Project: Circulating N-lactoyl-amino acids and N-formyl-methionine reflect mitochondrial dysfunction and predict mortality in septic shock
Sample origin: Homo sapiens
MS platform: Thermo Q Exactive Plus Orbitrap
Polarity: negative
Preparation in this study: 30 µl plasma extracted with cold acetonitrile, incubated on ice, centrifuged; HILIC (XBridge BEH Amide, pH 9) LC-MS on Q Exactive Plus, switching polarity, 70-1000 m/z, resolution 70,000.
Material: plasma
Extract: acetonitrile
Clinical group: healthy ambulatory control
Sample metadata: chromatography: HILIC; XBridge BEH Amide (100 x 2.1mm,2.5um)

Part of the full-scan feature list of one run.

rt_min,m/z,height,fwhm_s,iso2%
4.95,310.997,6.9e4,7,-
4.95,397.115,6.7e4,16,-
4.95,301.057,6.7e4,8,-
4.95,178.062,3.6e4,37,-
4.97,293.069,7.7e5,6,-
4.97,102.056,2.8e5,6,-
4.97,292.072,1.9e5,5,-
4.97,204.014,1.2e5,11,-
4.97,567.317,1.1e5,5,-
4.97,208.985,1.1e5,6,-
4.97,246.003,7.4e4,9,-
4.97,143.916,5.7e4,44,-
4.97,351.011,5.7e4,5,-
4.97,158.989,4.5e4,39,-
4.99,299.089,4.2e5,5,-
4.99,181.966,2.1e5,6,-
4.99,261.028,1.9e5,8,-
4.99,334.081,1.5e5,8,-
4.99,353.007,1.1e5,7,-
4.99,326.109,9.9e4,7,-
4.99,193.017,7.2e4,11,-
4.99,387.053,7.0e4,5,-
4.99,159.030,3.4e4,11,-
5.01,131.035,4.9e5,4,-
5.01,84.951,2.8e5,26,-
5.01,288.014,2.8e5,8,-
5.01,245.043,1.8e5,6,-
5.01,160.061,1.5e5,6,-
5.01,210.038,1.0e5,6,-
5.01,173.045,8.5e4,6,-
5.01,221.984,5.6e4,7,-
5.03,202.072,5.6e5,6,-
5.03,278.062,3.6e5,5,-
5.03,264.035,2.9e5,8,-
5.03,142.051,2.2e5,7,-
5.03,73.019,1.5e5,12,-
5.03,413.145,9.7e4,6,-
5.03,328.006,9.0e4,5,-
5.05,308.112,7.6e5,5,-
5.05,291.103,7.3e5,10,-
5.05,180.034,7.3e5,9,-
5.05,299.136,6.7e5,6,-
5.05,187.072,6.4e5,5,-
5.05,125.004,5.5e5,8,-
5.05,111.020,5.3e5,6,-
5.05,175.072,4.7e5,6,-
5.05,309.088,4.3e5,7,-
5.05,360.097,2.7e5,8,-
5.05,332.166,2.5e5,8,-
5.05,326.145,2.3e5,10,-
5.05,217.048,2.1e5,7,-
5.05,312.086,1.8e5,9,-
5.05,115.053,1.5e5,7,-
5.05,246.981,1.5e5,14,-
5.05,262.069,1.2e5,5,-
5.05,345.015,1.0e5,6,-
5.05,160.025,1.0e5,17,-
5.05,286.017,9.5e4,7,-
5.05,290.100,7.1e4,5,-
5.07,362.122,6.6e5,6,-
5.07,215.043,3.7e5,14,-
5.07,296.135,2.8e5,7,-
5.07,302.155,2.3e5,7,-
5.07,84.009,2.1e5,12,-
5.07,259.013,2.1e5,9,-
5.07,81.953,2.1e5,8,-
5.07,118.045,2.0e5,9,-
5.07,133.014,1.8e5,19,-
5.07,173.093,1.6e5,14,-
5.07,185.057,1.6e5,5,-
5.07,106.981,1.5e5,6,-
5.07,263.012,1.2e5,7,-
5.07,156.067,1.0e5,9,-
5.07,134.999,1.0e5,5,-
5.07,127.051,7.7e4,7,-
5.09,115.040,6.7e5,13,-
5.09,407.150,5.7e5,5,-
5.09,311.666,5.6e5,6,-
5.09,272.098,4.9e5,12,-
5.09,278.118,4.1e5,12,-
5.09,404.707,4.0e5,6,-
5.09,305.023,2.4e5,10,-
5.09,264.072,2.3e5,9,-
5.09,225.054,1.7e5,16,-
5.09,186.081,1.6e5,9,-
5.09,127.015,1.0e5,16,-
5.09,189.077,1.0e5,7,-
5.09,112.040,8.7e4,26,-
5.11,305.118,7.8e5,5,-
5.11,269.088,4.6e5,12,-
5.11,313.114,4.5e5,6,-
5.11,253.057,4.2e5,13,-
5.11,87.045,3.3e5,13,-
5.11,312.094,2.9e5,8,-
5.11,327.100,2.3e5,19,-
5.11,179.136,2.3e5,12,-
5.11,149.038,1.9e5,7,-
5.11,121.039,1.9e5,10,-
5.11,103.029,1.9e5,12,-
5.11,293.176,1.9e5,15,-
5.11,185.160,1.8e5,12,-
5.11,318.113,1.6e5,9,-
5.11,401.075,1.5e5,13,-
5.11,164.072,1.4e5,15,-
5.11,219.046,1.4e5,13,-
5.11,328.107,1.1e5,7,-
5.11,174.037,1.0e5,10,-
5.11,158.046,1.0e5,10,-
5.11,334.127,9.6e4,9,-
5.11,114.935,9.3e4,23,-
5.11,108.030,9.1e4,13,-
5.13,145.062,3.8e5,8,-
5.13,325.135,3.0e5,3,-
5.13,139.051,2.1e5,5,-
5.13,331.145,1.6e5,8,-
5.13,387.166,1.6e5,5,-
5.13,94.030,1.5e5,9,-
5.13,114.992,1.4e5,9,-
5.13,89.052,1.4e5,12,-
5.13,565.229,1.3e5,15,-
5.13,91.004,1.2e5,13,-
5.13,178.978,1.1e5,12,-
5.13,179.082,1.1e5,8,-
5.13,130.041,1.1e5,14,-
5.13,92.045,8.8e4,8,-
5.15,173.057,6.6e5,12,-
5.15,335.129,5.8e5,9,-
5.15,185.069,4.8e5,7,-
5.15,171.066,4.4e5,6,-
5.15,261.059,3.7e5,13,-
5.15,311.110,2.8e5,3,-
5.15,237.091,2.5e5,12,-
5.15,101.021,2.2e5,8,-
5.15,201.038,1.7e5,9,-
5.15,558.211,1.5e5,12,-
5.15,91.059,1.3e5,10,-
5.15,171.027,1.2e5,14,-
5.15,313.105,1.1e5,8,-
5.15,134.977,9.9e4,7,-
5.17,76.040,7.0e5,9,-
5.17,225.061,5.2e5,10,-
5.17,117.019,5.1e5,8,-
5.17,159.077,4.8e5,6,-
5.17,117.033,4.5e5,12,-
5.17,77.016,4.3e5,12,-
5.17,197.082,4.2e5,7,-
5.17,120.057,3.9e5,13,-
5.17,107.035,3.9e5,10,-
5.17,99.045,3.6e5,13,-
5.17,267.079,3.4e5,12,-
5.17,120.045,2.7e5,12,-
5.17,227.079,2.7e5,10,-
5.17,153.059,2.6e5,10,-
5.17,88.040,2.6e5,6,-
5.17,343.125,2.2e5,7,-
5.17,99.028,2.1e5,9,-
5.17,205.052,1.8e5,13,-
5.17,151.059,1.7e5,9,-
5.17,86.052,1.6e5,9,-
5.17,111.009,1.6e5,7,-
5.17,113.993,1.4e5,8,-
5.17,249.069,1.3e5,9,-
5.17,277.087,1.2e5,13,-
5.17,554.192,1.2e5,10,-
5.17,134.036,1.0e5,15,-
5.17,139.043,9.8e4,7,-
5.17,115.015,9.0e4,9,-
5.18,73.021,7.6e5,12,-
5.18,153.017,6.8e5,12,-
5.18,97.030,6.7e5,12,-
5.18,364.136,6.0e5,12,-
5.18,102.046,5.7e5,12,-
5.18,370.156,5.5e5,10,-
5.18,231.082,4.6e5,13,-
5.18,156.027,4.5e5,13,-
5.18,282.084,4.1e5,6,-
5.18,275.108,4.1e5,12,-
5.18,110.045,3.8e5,12,-
5.18,112.017,3.7e5,10,-
5.18,152.056,3.4e5,10,-
5.18,94.039,3.2e5,13,-
5.18,252.066,3.0e5,5,-
5.18,128.005,2.7e5,12,-
5.18,81.035,2.6e5,12,-
5.18,169.070,2.6e5,12,-
5.18,115.029,2.5e5,10,-
5.18,183.060,2.4e5,12,-
5.18,207.051,2.3e5,13,-
5.18,409.114,2.2e5,8,-
5.18,125.053,1.9e5,12,-
5.18,107.042,1.7e5,12,-
5.18,311.097,1.4e5,13,-
5.18,126.028,1.3e5,12,-
5.18,373.164,1.3e5,7,-
5.18,76.028,1.3e5,10,-
5.18,128.010,1.1e5,13,-
5.20,329.109,7.2e5,10,-
5.20,243.124,6.4e5,4,-
5.20,321.113,5.8e5,8,-
5.20,324.072,4.7e5,5,-
5.20,181.029,4.2e5,6,-
5.20,439.161,3.4e5,6,-
5.20,127.001,3.3e5,14,-
5.20,407.096,3.0e5,12,-
5.20,547.169,2.5e5,14,-
5.20,378.140,2.3e5,15,-
5.20,377.146,2.1e5,15,-
5.20,88.012,2.1e5,12,-
5.20,204.051,1.7e5,10,-
5.20,226.083,1.3e5,11,-
5.20,210.071,1.2e5,9,-
5.20,123.052,1.1e5,12,-
5.20,389.085,9.1e4,10,-
5.22,223.020,6.2e5,16,-
5.22,553.189,5.9e5,14,-
5.22,282.119,5.9e5,5,-
5.22,315.093,5.5e5,9,-
5.22,559.209,4.6e5,14,-
5.22,259.077,4.2e5,10,-
5.22,193.072,3.2e5,6,-
5.22,321.080,3.0e5,14,-
5.22,135.036,2.9e5,5,-
5.22,213.059,2.7e5,5,-
5.22,135.025,2.6e5,13,-
5.22,303.113,2.5e5,10,-
5.22,217.038,2.5e5,6,-
5.22,371.126,2.5e5,14,-
5.22,215.045,2.3e5,17,-
5.22,552.192,2.1e5,12,-
5.22,162.041,2.1e5,12,-
5.22,215.067,1.6e5,8,-
5.22,381.150,1.5e5,12,-
5.22,99.020,1.0e5,77,-
5.22,92.975,8.8e4,8,-
5.22,161.009,7.9e4,13,-
5.24,319.067,6.8e5,6,-
5.24,342.119,3.9e5,4,-
5.24,125.018,3.5e5,5,-
5.24,348.140,3.4e5,7,-
5.24,265.093,2.5e5,12,-
5.24,132.067,2.3e5,6,-
5.24,166.984,8.3e4,15,-
5.26,124.015,7.4e5,6,-
5.26,96.021,7.3e5,7,-
5.26,353.105,5.8e5,4,-
5.26,183.029,4.9e5,8,-
5.26,278.070,3.5e5,5,-
5.26,158.082,3.0e5,6,-
5.26,427.124,2.4e5,6,-
5.26,172.025,2.0e5,5,-
5.26,182.024,1.9e5,6,-
5.26,182.039,1.9e5,8,-
5.26,168.981,1.7e5,4,-
5.26,365.072,9.3e4,5,-
5.26,138.020,6.8e4,17,-
5.28,200.986,4.8e5,7,-
5.28,278.981,3.3e5,8,-
5.28,245.043,3.2e5,5,-
5.28,181.000,2.4e5,5,-
5.28,331.053,2.3e5,5,-
5.28,350.061,2.1e5,5,-
5.28,548.045,1.3e5,5,-
5.28,199.007,1.3e5,21,-
5.28,122.000,1.3e5,5,-
5.28,174.041,1.3e5,7,-
5.28,97.005,1.1e5,6,-
5.28,189.041,8.8e4,6,-
5.28,88.988,8.4e4,7,-
5.28,312.823,4.5e4,13,-
5.28,126.031,4.4e4,10,-
5.30,285.002,3.0e5,7,-
5.30,97.041,2.6e5,21,-
5.30,373.005,2.3e5,7,-
5.30,334.041,2.2e5,5,-
5.30,83.764,2.0e5,5,-
5.30,359.048,1.7e5,5,-
5.30,187.098,1.6e5,8,-
5.30,112.999,1.2e5,7,-
5.30,114.936,1.1e5,18,-
5.30,96.970,6.7e4,8,-
5.32,209.067,6.0e5,6,-
5.32,372.042,2.6e5,6,-
5.32,117.929,2.2e5,9,-
5.32,166.947,1.9e5,7,-
5.32,194.906,1.5e5,6,-
5.32,134.895,1.4e5,5,-
5.32,109.041,1.1e5,21,-
5.32,293.114,8.9e4,6,-
5.32,87.020,8.8e4,12,-
5.32,98.949,7.3e4,12,-
5.32,336.099,5.7e4,6,-
5.32,116.934,5.1e4,12,-
5.32,94.030,4.7e4,8,-
5.32,236.971,4.7e4,13,-
5.32,193.035,4.0e4,5,-
5.32,139.015,3.6e4,7,-
5.34,147.030,7.7e5,7,-
5.34,129.019,7.4e5,26,-
5.34,191.020,7.3e5,10,-
5.34,189.003,5.8e5,8,-
5.34,160.061,5.7e5,4,-
5.34,271.006,5.6e5,4,-
5.34,322.083,5.6e5,6,-
5.34,328.103,3.8e5,5,-
5.34,353.009,3.0e5,7,-
5.34,224.980,2.6e5,4,-
5.34,223.020,2.6e5,4,-
5.34,337.095,2.5e5,5,-
5.34,331.027,2.5e5,4,-
5.34,135.035,2.2e5,5,-
5.34,400.995,2.0e5,7,-
5.34,343.115,1.9e5,5,-
5.34,209.030,1.1e5,6,-
5.34,264.035,9.7e4,8,-
5.34,211.028,8.9e4,10,-
5.36,366.109,5.7e5,5,-
5.36,315.093,5.1e5,6,-
5.36,157.062,4.5e5,5,-
5.36,321.113,4.2e5,6,-
5.36,72.993,3.8e5,7,-
5.36,365.139,3.3e5,5,-
5.36,359.120,2.0e5,4,-
5.36,127.001,1.3e5,6,-
5.36,132.020,4.8e4,10,-
5.36,110.036,3.2e4,7,-
5.38,146.082,1.7e5,6,-
5.38,264.998,1.3e5,5,-
5.38,278.929,8.8e4,5,-
5.40,137.996,7.9e5,4,-
5.40,236.861,2.8e5,4,-
5.40,264.072,1.7e5,6,-
5.40,334.839,1.3e5,11,-
5.40,141.067,9.3e4,5,-
5.44,343.074,6.3e5,6,-
5.44,244.113,2.6e5,5,-
5.44,200.033,2.2e5,6,-
5.44,168.991,2.1e5,6,-
5.44,283.053,1.6e5,5,-
5.44,435.031,1.6e5,6,-
5.44,217.012,1.4e5,6,-
5.44,296.882,1.0e5,6,-
5.44,95.986,9.0e4,5,-
5.44,127.051,8.5e4,6,-
5.44,221.025,8.3e4,4,-
5.44,215.015,7.0e4,6,-
5.44,352.868,5.8e4,5,-
5.44,84.029,5.7e4,14,-
5.44,196.983,4.8e4,6,-
5.44,129.092,4.7e4,11,-
5.46,490.857,6.9e5,15,-
5.46,434.948,4.7e5,6,-
5.46,238.994,4.4e5,13,-
5.46,296.901,4.4e5,16,-
5.46,187.001,4.2e5,7,-
5.46,256.947,4.0e5,15,-
5.46,648.852,3.9e5,12,-
5.46,190.011,3.7e5,7,-
5.46,116.978,2.9e5,19,-
5.46,277.033,2.9e5,10,-
5.46,433.906,2.7e5,12,-
5.46,171.006,1.3e5,13,-
5.46,441.052,1.3e5,5,-
5.46,214.049,1.2e5,12,-
5.46,436.946,9.4e4,7,-
5.46,233.007,9.4e4,12,-
5.46,338.969,8.1e4,10,-
5.46,590.813,6.2e4,5,-
5.48,588.834,8.1e5,12,45
5.48,686.811,8.0e5,12,51
5.48,452.901,7.2e5,13,33
5.48,336.971,6.5e5,8,-
5.48,108.013,5.6e5,6,-
5.48,744.853,5.4e5,6,46
5.48,205.989,5.2e5,5,-
5.48,356.940,4.9e5,10,-
5.48,784.788,4.5e5,10,-
5.48,454.919,4.1e5,10,-
5.48,354.924,3.9e5,12,-
5.48,338.929,3.8e5,10,-
5.48,604.865,3.0e5,12,-
5.48,132.946,2.8e5,14,-
5.48,492.855,2.8e5,7,-
5.48,552.896,2.7e5,6,-
5.48,158.982,2.1e5,10,-
5.48,532.925,2.1e5,7,-
5.48,650.852,1.9e5,12,-
5.48,882.764,1.9e5,10,-
5.48,606.863,1.7e5,8,-
5.48,842.829,1.4e5,8,-
5.48,412.907,1.3e5,9,-
5.48,230.043,1.2e5,10,-
5.48,844.828,1.2e5,7,-
5.48,531.884,1.1e5,8,-
5.48,258.945,7.0e4,15,-
5.50,335.930,7.5e5,12,25
5.50,550.878,5.6e5,12,37
5.50,97.977,5.1e5,14,-
5.50,143.970,2.3e5,12,-
5.50,237.953,2.3e5,12,-
5.50,786.787,2.0e5,12,-
